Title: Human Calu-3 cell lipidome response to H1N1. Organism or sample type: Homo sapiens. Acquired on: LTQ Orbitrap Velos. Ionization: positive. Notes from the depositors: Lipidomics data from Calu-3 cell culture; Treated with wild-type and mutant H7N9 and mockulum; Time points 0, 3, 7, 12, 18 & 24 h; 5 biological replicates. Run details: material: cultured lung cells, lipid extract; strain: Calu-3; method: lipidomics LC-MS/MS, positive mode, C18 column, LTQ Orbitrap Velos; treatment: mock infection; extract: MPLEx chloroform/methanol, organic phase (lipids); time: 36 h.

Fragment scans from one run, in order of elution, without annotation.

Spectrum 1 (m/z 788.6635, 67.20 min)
184.0427 : 89 / 415.6506 : 16 / 505.2800 : 16 / 505.9810 : 23 / 524.2880 : 16 / 530.7604 : 26 / 699.8425 : 17 / 761.5355 : 18 / 770.7822 : 100 / 772.4513 : 24

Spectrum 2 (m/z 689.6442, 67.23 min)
239.2755 : 7 / 349.4180 : 16 / 359.3795 : 18 / 377.3630 : 100 / 378.3483 : 11 / 405.3825 : 6 / 415.4229 : 4 / 433.4948 : 39 / 434.4993 : 5 / 615.6329 : 9

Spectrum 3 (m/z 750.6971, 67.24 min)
184.0730 : 100 / 185.0766 : 24 / 186.0773 : 12

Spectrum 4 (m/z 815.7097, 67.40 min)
183.9771 : 100 / 521.5042 : 12 / 576.6874 : 8 / 599.5303 : 9 / 675.8159 : 21 / 693.6971 : 26 / 757.4417 : 27 / 798.7832 : 29 / 799.8352 : 41 / 800.7621 : 17

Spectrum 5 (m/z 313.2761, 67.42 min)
81.1161 : 11 / 109.0831 : 23 / 123.1215 : 16 / 137.0764 : 22 / 151.1306 : 6 / 165.1484 : 4 / 221.2773 : 11 / 239.2290 : 90 / 257.1802 : 100 / 257.7951 : 4

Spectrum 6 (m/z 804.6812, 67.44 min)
183.9981 : 100 / 184.9972 : 26 / 186.0430 : 9 / 522.6010 : 5 / 786.8696 : 6

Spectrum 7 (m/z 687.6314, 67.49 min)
349.3541 : 47 / 405.3851 : 59 / 669.7079 : 100

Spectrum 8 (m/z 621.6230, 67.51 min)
169.1479 : 34 / 197.1137 : 39 / 211.1978 : 38 / 225.2564 : 44 / 239.1744 : 56 / 297.3072 : 51 / 309.2581 : 76 / 347.3987 : 68 / 365.3483 : 100 / 603.5894 : 55

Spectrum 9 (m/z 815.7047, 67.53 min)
183.9945 : 100 / 185.0616 : 5 / 364.3062 : 4 / 477.4026 : 4 / 585.5155 : 20 / 756.1354 : 5 / 756.7621 : 6 / 797.7977 : 45

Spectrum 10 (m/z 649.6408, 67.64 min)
280.2950 : 4 / 374.4081 : 61 / 375.3920 : 38 / 375.9926 : 4 / 391.3930 : 35 / 392.4100 : 100 / 393.3921 : 88 / 631.6332 : 6

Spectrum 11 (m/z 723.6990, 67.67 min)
413.3519 : 42 / 429.7733 : 33 / 581.3611 : 31 / 599.4774 : 30 / 612.6895 : 44 / 663.5160 : 30 / 681.6626 : 100 / 705.7606 : 57 / 706.8578 : 37 / 710.7701 : 34

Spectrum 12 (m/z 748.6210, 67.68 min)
183.9515 : 100 / 185.0748 : 17 / 730.9224 : 10 / 731.7471 : 9
